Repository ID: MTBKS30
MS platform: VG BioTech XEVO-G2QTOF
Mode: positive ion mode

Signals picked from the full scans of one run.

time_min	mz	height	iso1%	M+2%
0.06	97.970	3.4e2	-	-
0.07	163.940	4.6e2	-	-
0.07	182.986	6.5e2	-	-
0.08	159.967	5.3e2	-	-
0.11	158.003	4.1e2	-	-
0.11	139.963	3.4e2	-	-
0.12	143.960	5.0e2	-	-
0.12	159.967	5.7e2	-	-
0.12	117.936	4.4e2	-	-
0.13	142.961	3.4e2	-	-
0.14	163.941	5.4e2	-	-
0.14	159.970	4.4e2	13	-
0.14	145.929	4.3e2	-	-
0.15	117.937	3.7e2	-	-
0.15	96.962	3.5e2	-	-
0.16	118.940	3.5e2	-	-
0.18	184.988	3.7e2	-	-
0.18	159.970	4.2e2	-	-
0.19	118.943	5.0e2	-	-
0.19	117.935	3.4e2	-	-
0.20	159.966	5.2e2	-	-
0.21	143.961	4.0e2	-	-
0.23	184.985	3.5e2	-	-
0.28	159.969	4.7e2	-	-
0.29	118.944	4.5e2	-	-
0.30	182.990	3.7e2	-	-
0.31	163.943	4.4e2	12	-
0.31	128.949	8.0e2	-	-
0.31	159.969	4.3e2	-	-
0.31	145.930	3.5e2	-	-
0.32	117.936	4.2e2	-	-
0.33	186.959	7.6e2	-	-
0.33	128.952	8.9e2	-	-
0.35	107.951	3.5e2	-	-
0.35	143.961	3.8e2	-	-
0.35	143.958	4.7e2	-	-
0.36	182.985	6.2e2	-	-
0.36	159.971	3.7e2	-	-
0.37	159.964	3.6e2	-	-
0.37	142.962	3.5e2	-	-
0.40	182.985	5.8e2	-	-
0.41	145.931	3.7e2	-	-
0.42	182.986	5.6e2	7	-
0.43	97.969	3.6e2	-	-
0.43	159.968	4.7e2	-	-
0.43	135.941	4.8e2	-	-
0.45	117.935	4.1e2	-	-
0.49	118.943	6.3e2	-	-
0.49	135.944	7.9e2	-	-
0.49	182.988	4.3e2	-	-
0.50	159.968	4.6e2	19	-
0.50	158.002	5.3e2	10	-
0.50	163.940	4.9e2	-	-
0.51	118.946	3.4e2	-	-
0.52	145.931	3.8e2	-	-
0.52	118.942	3.8e2	-	-
0.53	163.938	3.7e2	-	-
0.56	128.951	8.0e2	-	-
0.57	118.945	5.4e2	-	-
0.57	135.946	9.6e2	-	-
0.59	117.935	4.0e2	-	-
0.60	135.946	8.0e2	-	-
0.60	135.943	5.6e2	13	-
0.60	158.003	4.4e2	-	-
0.60	145.929	3.9e2	-	-
0.61	182.985	5.6e2	-	-
0.61	163.941	4.7e2	-	-
0.64	143.959	4.5e2	-	-
0.64	182.985	4.5e2	-	-
0.64	117.935	4.0e2	-	-
0.65	118.943	4.5e2	-	-
0.66	163.941	4.8e2	-	-
0.66	158.003	4.7e2	-	-
0.67	143.962	3.5e2	-	-
0.67	159.966	4.3e2	-	-
0.68	186.958	8.2e2	-	-
0.70	130.015	6.8e2	-	-
0.71	231.916	4.4e2	-	-
0.71	68.981	5.0e2	-	-
0.71	255.939	3.8e2	-	-
0.72	158.965	4.2e2	-	-
0.72	82.013	6.1e2	-	-
0.72	243.006	3.8e2	-	-
0.72	287.959	4.9e2	-	-
0.72	286.966	4.7e2	-	-
0.72	141.961	6.0e2	-	-
0.72	298.938	5.4e2	-	-
0.72	68.976	4.0e2	-	-
0.72	242.998	5.3e2	-	-
0.73	614.882	5.8e2	-	-
0.73	316.952	5.1e2	-	-
0.73	812.848	3.6e2	-	-
0.73	451.894	3.5e2	-	-
0.73	496.897	4.2e2	-	-
0.73	699.875	3.8e2	-	-
0.74	316.959	4.5e2	-	-
0.74	242.949	3.5e2	-	-
0.74	527.904	8.7e2	-	-
0.74	470.915	6.1e2	-	-
0.74	272.946	5.3e2	-	-
0.74	725.877	3.4e2	-	-
0.74	726.871	5.6e2	-	-
0.74	414.917	5.3e2	32	-
0.74	499.906	5.2e2	-	-
0.74	74.033	4.9e2	-	-
0.74	157.021	4.3e2	-	-
0.74	586.882	4.1e2	-	-
0.74	755.358	3.8e2	-	-
0.74	842.844	3.8e2	-	-
0.74	812.862	3.6e2	-	-
0.74	116.989	8.9e2	-	-
0.74	107.002	8.1e2	-	-
0.74	614.890	7.7e2	43	18
0.74	157.016	7.2e2	-	-
0.74	854.843	5.0e2	-	-
0.74	94.546	4.5e2	-	-
0.74	1098.811	3.8e2	-	-
0.74	355.939	6.8e2	-	-
0.74	413.917	6.5e2	-	-
0.74	870.842	6.1e2	-	-
0.74	756.867	5.8e2	-	-
0.74	83.039	4.3e2	-	-
0.74	583.398	4.3e2	-	-
0.74	752.865	4.0e2	-	-
0.74	424.957	3.9e2	-	-
0.75	316.953	7.6e2	29	-
0.75	412.912	7.5e2	-	-
0.75	697.887	5.3e2	-	-
0.75	696.879	4.7e2	-	-
0.75	811.857	4.4e2	-	-
0.75	140.963	4.3e2	-	-
0.75	698.873	8.9e2	-	-
0.75	754.855	8.0e2	-	-
0.75	869.851	8.0e2	-	-
0.75	413.875	7.0e2	-	-
0.75	840.843	5.8e2	-	-
0.75	926.834	5.8e2	-	-
0.75	356.939	5.5e2	-	-
0.75	500.911	4.8e2	-	-
0.75	898.838	4.2e2	64	-
0.75	231.927	4.1e2	-	-
0.75	414.873	3.9e2	-	-
0.75	868.863	3.8e2	-	-
0.75	754.878	6.3e2	-	-
0.75	756.856	5.1e2	-	-
0.75	415.873	3.6e2	-	-
0.75	243.001	9.0e2	-	-
0.75	287.961	6.7e2	-	-
0.75	230.968	3.6e2	-	-
0.75	754.367	3.5e2	-	-
0.75	970.821	3.4e2	-	-
0.75	336.921	3.4e2	-	-
0.75	356.932	8.9e2	-	-
0.75	413.924	8.9e2	-	-
0.75	243.998	8.5e2	-	-
0.75	298.943	8.4e2	28	23
0.75	228.969	7.1e2	-	-
0.75	453.902	6.5e2	-	-
0.75	468.926	5.7e2	-	-
0.75	812.846	5.0e2	-	-
0.75	752.872	4.5e2	-	-
0.75	814.850	3.9e2	-	-
0.75	471.912	3.7e2	-	-
0.75	854.341	3.7e2	-	-
0.76	100.025	5.4e2	-	-
0.76	267.017	3.9e2	-	-
0.76	265.013	8.5e2	-	-
0.76	499.912	7.2e2	-	-
0.76	423.956	7.0e2	-	-
0.76	469.915	7.0e2	-	-
0.76	186.960	6.8e2	-	-
0.76	727.869	5.0e2	-	-
0.76	813.854	4.6e2	-	-
0.76	984.819	4.5e2	59	-
0.76	912.346	3.5e2	-	-
0.76	297.945	7.7e2	-	-
0.76	644.874	7.4e2	-	-
0.76	355.934	6.9e2	-	-
0.76	870.843	6.8e2	-	-
0.76	414.925	5.5e2	40	-
0.76	425.952	4.6e2	-	-
0.76	272.942	4.5e2	-	-
0.76	754.863	8.0e2	-	-
0.76	868.359	3.9e2	-	-
0.76	470.915	6.9e2	-	-
0.76	528.900	6.3e2	44	-
0.76	697.876	6.0e2	-	-
0.76	753.875	5.8e2	-	-
0.76	500.904	5.5e2	-	-
0.76	855.346	4.7e2	79	-
0.76	337.977	3.8e2	-	-
0.76	74.530	3.5e2	-	-
0.76	812.354	3.5e2	-	-
0.76	755.866	9.2e2	-	-
0.76	158.013	7.6e2	-	-
0.76	240.955	6.2e2	-	-
0.76	725.870	5.7e2	-	-
0.76	813.358	4.9e2	-	-
0.76	123.040	4.7e2	-	-
0.76	584.393	4.3e2	-	-
0.76	867.828	3.6e2	85	-
0.77	219.984	9.3e2	-	-
0.77	271.948	8.8e2	-	-
0.77	288.957	8.4e2	-	-
0.77	869.841	8.1e2	-	-
0.77	106.005	7.6e2	-	-
0.77	753.857	5.7e2	-	-
0.77	538.890	5.2e2	-	-
0.77	537.894	4.9e2	-	-
0.77	198.938	4.0e2	-	-
0.77	387.928	5.9e2	-	-
0.77	272.946	5.8e2	-	-
0.77	83.016	4.2e2	-	-
0.77	140.962	3.9e2	-	-
0.77	927.336	3.5e2	102	-
0.77	451.906	9.1e2	-	-
0.77	868.848	6.6e2	-	-
0.77	160.993	4.0e2	-	-
0.77	752.849	3.5e2	-	-
0.77	413.868	7.4e2	-	-
0.77	586.899	5.0e2	-	-
0.77	125.987	4.9e2	-	-
0.77	728.868	4.3e2	-	-
0.77	911.828	4.0e2	-	-
0.77	536.891	4.0e2	-	-
0.77	298.943	6.8e2	-	-
0.77	697.868	5.8e2	43	-
0.78	354.939	8.1e2	-	-
0.78	468.912	8.1e2	-	-
0.78	499.912	6.3e2	-	-
0.78	696.871	5.9e2	56	-
0.78	540.883	4.5e2	-	-
0.78	267.015	3.6e2	-	-
0.78	756.867	3.6e2	-	-
0.78	355.936	7.3e2	-	-
0.78	287.959	5.8e2	-	-
0.78	754.879	4.7e2	-	-
0.78	454.895	3.9e2	-	-
0.78	615.888	3.5e2	-	-
0.78	254.941	3.5e2	-	-
0.78	263.933	3.5e2	-	-
0.78	271.953	4.1e2	-	-
0.78	116.982	4.1e2	-	-
0.78	316.948	3.9e2	-	-
0.78	700.878	3.6e2	-	-
0.78	219.987	6.7e2	-	-
0.79	112.088	7.1e2	-	-
0.79	266.926	4.4e2	-	-
0.79	520.835	4.3e2	-	-
0.79	522.800	5.5e2	-	-
0.79	436.872	3.8e2	-	-
0.80	406.852	6.4e2	-	-
0.80	434.860	4.7e2	-	-
0.80	686.730	7.0e2	-	-
0.80	304.893	5.8e2	-	-
0.80	405.839	4.4e2	-	-
0.80	438.864	3.4e2	-	-
0.80	772.688	5.7e2	31	-
0.80	854.652	4.0e2	-	-
0.80	521.804	3.8e2	-	-
0.80	742.666	7.7e2	-	-
0.80	492.782	6.3e2	-	-
0.80	472.816	5.7e2	-	-
0.80	992.566	5.4e2	-	-
0.80	908.599	4.9e2	-	-
0.80	1024.553	4.2e2	-	-
0.81	190.914	5.3e2	-	-
0.81	824.622	4.5e2	38	79
0.81	1078.532	3.7e2	-	-
0.81	826.637	6.0e2	-	-
0.81	824.643	4.6e2	-	-
0.81	405.832	4.9e2	-	-
0.81	1162.480	4.2e2	-	-
0.81	740.681	9.1e2	-	-
0.81	994.551	4.4e2	-	-
0.81	1090.490	3.8e2	-	-
0.81	908.585	3.7e2	-	-
0.81	358.836	5.8e2	-	-
0.81	610.715	5.6e2	-	-
0.81	1130.476	5.3e2	-	-
0.81	1300.411	4.5e2	-	-
0.81	1047.518	4.1e2	-	-
0.81	656.697	4.1e2	-	-
0.81	910.590	3.9e2	-	-
0.82	190.910	5.9e2	-	-
0.82	1050.485	4.3e2	-	-
0.82	1249.420	4.0e2	-	-
0.82	922.556	3.6e2	80	-
0.82	864.606	3.5e2	-	-
0.82	545.736	6.5e2	-	-
0.82	321.873	6.5e2	-	-
0.82	1130.460	6.5e2	80	-
0.82	1005.514	5.9e2	81	67
0.82	528.757	8.4e2	-	-
0.82	444.796	5.7e2	-	-
0.82	796.632	5.1e2	-	-
0.82	714.645	4.2e2	-	-
0.82	1089.492	6.4e2	-	-
0.82	293.849	5.9e2	-	-
0.82	694.682	5.3e2	-	-
0.82	1214.420	4.8e2	115	-
0.82	1040.506	4.5e2	-	-
0.82	1384.359	4.3e2	-	-
0.82	1174.436	4.3e2	79	-
0.82	1298.375	4.2e2	-	-
0.82	1039.510	4.1e2	-	-
0.82	1082.494	4.1e2	-	-
0.82	1257.398	3.6e2	-	-
0.82	1216.430	7.4e2	-	-
0.82	1049.495	5.7e2	77	-
0.82	921.546	4.0e2	-	-
0.82	1302.385	3.9e2	-	-
0.82	630.700	3.6e2	-	-
0.82	1468.297	3.5e2	-	-
0.82	1299.399	3.4e2	-	-
0.83	376.807	9.6e2	-	-
0.83	610.724	6.0e2	-	-
0.83	798.603	5.7e2	-	-
0.83	882.573	4.4e2	-	-
0.83	548.722	3.5e2	-	-
0.83	210.883	7.8e2	-	-
0.83	190.912	6.9e2	-	-
0.83	1130.436	6.7e2	-	-
0.83	1300.373	6.5e2	-	-
0.83	798.624	3.8e2	-	-
0.83	958.523	3.7e2	-	-
0.83	573.757	3.4e2	-	-
0.83	880.595	5.9e2	-	-
0.83	868.542	5.4e2	-	-
0.83	1001.509	4.5e2	-	-
0.83	862.591	3.8e2	-	-
0.83	1042.479	3.4e2	75	-
0.83	548.690	5.2e2	-	-
0.83	1048.487	4.6e2	-	-
0.83	214.048	3.7e2	-	-
0.83	1208.423	3.5e2	-	-
0.83	571.760	6.6e2	-	-
0.83	632.653	6.2e2	-	-
0.83	954.516	6.0e2	-	-
0.83	380.780	3.9e2	-	-
0.84	536.698	8.5e2	-	-
0.84	296.805	6.5e2	-	-
0.84	618.667	5.4e2	-	-
0.84	716.608	4.4e2	-	-
0.84	601.764	4.3e2	-	-
0.84	952.512	4.0e2	-	-
0.84	1122.434	3.9e2	-	-
0.84	718.611	3.4e2	-	-
0.84	487.797	6.1e2	-	-
0.84	702.624	5.5e2	-	-
0.84	585.770	5.1e2	-	-
0.84	784.595	4.1e2	-	-
0.84	573.747	3.9e2	-	-
0.84	489.798	3.7e2	-	-
0.84	618.652	3.6e2	-	-
0.84	265.924	7.2e2	-	-
0.84	517.806	5.5e2	-	-
0.84	601.776	5.2e2	-	-
0.84	464.732	4.3e2	-	-
0.84	499.794	3.9e2	-	-
0.84	583.765	3.6e2	-	-
0.84	265.920	9.0e2	-	-
0.84	284.815	8.6e2	-	-
0.84	583.759	6.7e2	-	-
0.84	198.856	4.8e2	-	-
0.84	499.799	4.5e2	-	-
0.84	292.936	7.8e2	-	-
0.84	616.667	6.2e2	-	-
0.84	642.796	5.4e2	-	-
0.84	558.837	4.8e2	-	-
0.84	700.628	4.6e2	-	-
0.84	526.663	4.6e2	-	-
0.84	608.633	3.5e2	-	-
0.84	351.884	3.5e2	-	-
0.84	438.713	3.4e2	-	-
0.84	392.907	8.0e2	-	-
0.84	249.914	6.7e2	-	-
0.84	183.960	6.4e2	-	-
0.84	364.781	6.1e2	-	-
0.84	526.671	4.9e2	-	-
0.84	591.742	3.9e2	-	-
0.84	214.053	3.6e2	-	-
0.85	522.673	9.1e2	-	-
0.85	308.947	6.0e2	-	-
0.85	153.950	4.4e2	-	-
0.85	251.034	4.2e2	-	-
0.85	380.880	9.2e2	-	-
0.85	370.741	3.7e2	-	-
0.85	514.641	3.6e2	-	-
0.85	270.792	9.2e2	-	-
0.85	272.789	5.8e2	-	-
0.85	298.920	3.7e2	-	-
0.85	210.966	6.9e2	-	-
0.85	296.066	6.4e2	-	-
0.85	296.922	7.4e2	-	-
0.85	407.013	5.6e2	-	-
0.85	383.846	4.1e2	-	-
0.85	397.775	3.8e2	-	-
0.85	395.777	3.8e2	-	-
0.86	370.855	5.4e2	-	-
